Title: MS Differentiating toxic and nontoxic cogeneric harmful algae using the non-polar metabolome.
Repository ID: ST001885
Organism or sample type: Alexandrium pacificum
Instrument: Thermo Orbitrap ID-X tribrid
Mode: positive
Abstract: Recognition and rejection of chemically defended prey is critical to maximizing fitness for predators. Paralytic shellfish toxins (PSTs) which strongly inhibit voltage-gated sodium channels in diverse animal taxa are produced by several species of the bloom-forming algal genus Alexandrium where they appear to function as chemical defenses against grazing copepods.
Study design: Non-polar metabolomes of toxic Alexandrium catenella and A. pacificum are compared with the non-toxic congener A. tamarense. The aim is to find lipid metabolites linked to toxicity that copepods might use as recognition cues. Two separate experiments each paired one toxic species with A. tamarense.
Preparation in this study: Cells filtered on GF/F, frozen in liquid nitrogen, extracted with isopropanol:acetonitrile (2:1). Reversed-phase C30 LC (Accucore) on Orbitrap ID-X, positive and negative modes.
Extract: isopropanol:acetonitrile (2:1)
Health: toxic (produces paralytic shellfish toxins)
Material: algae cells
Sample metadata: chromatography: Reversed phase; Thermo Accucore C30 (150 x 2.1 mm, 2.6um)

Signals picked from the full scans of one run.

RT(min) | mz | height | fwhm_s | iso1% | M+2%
0.78 | 784.490 | 9.2e5 | 4 | - | -
0.78 | 460.312 | 5.3e5 | 3 | - | -
0.79 | 332.129 | 3.4e6 | 3 | 15 | 8
0.79 | 372.259 | 1.2e6 | 3 | - | -
0.79 | 179.074 | 7.4e5 | 7 | - | -
0.79 | 328.233 | 6.0e5 | 3 | - | -
0.79 | 566.427 | 5.9e5 | 3 | 57 | -
0.79 | 195.123 | 5.8e5 | 3 | - | -
0.80 | 216.123 | 2.0e6 | 3 | 10 | -
0.80 | 227.175 | 1.7e6 | 3 | - | -
0.80 | 290.160 | 9.9e5 | 4 | - | -
0.80 | 242.139 | 8.5e5 | 3 | - | -
0.80 | 905.680 | 7.5e5 | 4 | 64 | -
0.80 | 208.097 | 6.3e5 | 3 | - | -
0.80 | 696.538 | 5.1e5 | 3 | - | -
0.81 | 230.139 | 1.6e6 | 3 | - | -
0.81 | 213.112 | 1.2e6 | 3 | - | -
0.81 | 260.149 | 5.2e5 | 4 | - | -
0.82 | 272.149 | 1.5e6 | 3 | 14 | -
0.82 | 253.063 | 1.5e6 | 7 | - | -
0.82 | 244.154 | 1.3e6 | 4 | - | -
0.82 | 209.117 | 9.4e5 | 5 | - | -
0.82 | 255.123 | 8.8e5 | 4 | - | -
0.83 | 274.165 | 3.4e6 | 3 | 15 | -
0.83 | 300.181 | 2.3e6 | 7 | 20 | -
0.83 | 316.212 | 2.2e6 | 7 | 21 | -
0.83 | 227.128 | 2.2e6 | 3 | 9 | -
0.83 | 272.186 | 2.0e6 | 4 | 19 | -
0.83 | 314.196 | 1.9e6 | 4 | 23 | -
0.83 | 288.181 | 1.7e6 | 6 | 18 | -
0.83 | 332.170 | 1.3e6 | 4 | 20 | -
0.83 | 269.138 | 1.2e6 | 4 | - | -
0.83 | 257.138 | 9.7e5 | 4 | - | -
0.83 | 286.165 | 9.6e5 | 4 | - | -
0.83 | 191.107 | 9.5e5 | 3 | - | -
0.83 | 304.175 | 7.5e5 | 6 | - | -
0.83 | 334.186 | 6.4e5 | 7 | - | -
0.83 | 209.201 | 5.4e5 | 3 | - | -
0.83 | 432.223 | 5.3e5 | 7 | - | -
0.84 | 258.170 | 4.2e6 | 4 | 11 | -
0.84 | 241.143 | 4.0e6 | 3 | 16 | -
0.84 | 332.207 | 3.7e6 | 4 | 15 | -
0.84 | 360.202 | 2.1e6 | 8 | - | -
0.84 | 316.175 | 1.9e6 | 6 | 17 | -
0.84 | 239.128 | 1.3e6 | 4 | - | -
0.84 | 346.186 | 1.2e6 | 5 | 16 | -
0.84 | 315.180 | 1.1e6 | 4 | 27 | 30
0.84 | 390.212 | 1.1e6 | 6 | 21 | -
0.84 | 302.160 | 1.1e6 | 4 | - | -
0.84 | 169.011 | 9.6e5 | 9 | - | -
0.84 | 271.154 | 9.0e5 | 6 | - | -
0.84 | 299.149 | 7.1e5 | 6 | - | -
0.84 | 325.165 | 7.0e5 | 6 | - | -
0.84 | 290.196 | 6.0e5 | 5 | - | -
0.84 | 392.228 | 6.0e5 | 7 | - | -
0.84 | 225.112 | 5.6e5 | 4 | - | -
0.84 | 270.170 | 5.2e5 | 4 | - | -
0.84 | 311.149 | 5.2e5 | 5 | - | -
0.85 | 286.201 | 4.1e6 | 4 | 15 | -
0.85 | 376.233 | 3.0e6 | 5 | 19 | -
0.85 | 205.122 | 1.8e6 | 4 | 17 | -
0.85 | 223.133 | 1.6e6 | 4 | - | -
0.85 | 404.228 | 1.4e6 | 6 | 21 | -
0.85 | 809.523 | 1.1e6 | 4 | 56 | -
0.85 | 342.191 | 9.5e5 | 5 | - | -
0.85 | 402.212 | 8.8e5 | 5 | 22 | -
0.85 | 358.186 | 8.5e5 | 5 | - | -
0.85 | 200.128 | 7.9e5 | 3 | - | -
0.85 | 420.259 | 7.9e5 | 11 | - | -
0.85 | 313.165 | 7.2e5 | 6 | - | -
0.85 | 265.144 | 6.6e5 | 4 | - | -
0.85 | 388.197 | 6.1e5 | 6 | - | -
0.85 | 376.197 | 5.4e5 | 7 | - | -
0.85 | 326.196 | 5.2e5 | 6 | - | -
0.85 | 211.133 | 5.2e5 | 6 | - | -
0.85 | 219.138 | 1.2e6 | 4 | - | -
0.85 | 372.202 | 1.1e6 | 6 | 21 | -
0.85 | 301.165 | 9.4e5 | 4 | - | -
0.85 | 281.138 | 7.6e5 | 5 | - | -
0.85 | 339.180 | 7.5e5 | 6 | - | -
0.85 | 256.154 | 6.8e5 | 5 | - | -
0.85 | 304.212 | 6.8e5 | 7 | - | -
0.85 | 434.238 | 6.6e5 | 8 | - | -
0.85 | 314.160 | 6.3e5 | 4 | - | -
0.85 | 177.127 | 6.2e5 | 4 | - | -
0.85 | 458.238 | 5.9e5 | 7 | - | -
0.85 | 369.191 | 5.8e5 | 6 | - | -
0.85 | 428.228 | 5.4e5 | 9 | - | -
0.85 | 181.122 | 5.1e5 | 8 | - | -
0.86 | 344.207 | 3.0e6 | 6 | 17 | -
0.86 | 255.159 | 2.7e6 | 4 | 14 | -
0.86 | 374.217 | 2.4e6 | 7 | 23 | -
0.86 | 330.191 | 1.8e6 | 5 | 21 | -
0.86 | 400.233 | 1.5e6 | 8 | 20 | -
0.86 | 386.217 | 1.5e6 | 6 | 24 | -
0.86 | 318.227 | 1.5e6 | 4 | 16 | -
0.86 | 237.149 | 1.4e6 | 6 | - | -
0.86 | 356.207 | 1.3e6 | 6 | - | -
0.86 | 356.243 | 1.2e6 | 9 | 32 | -
0.86 | 416.228 | 1.2e6 | 7 | 25 | -
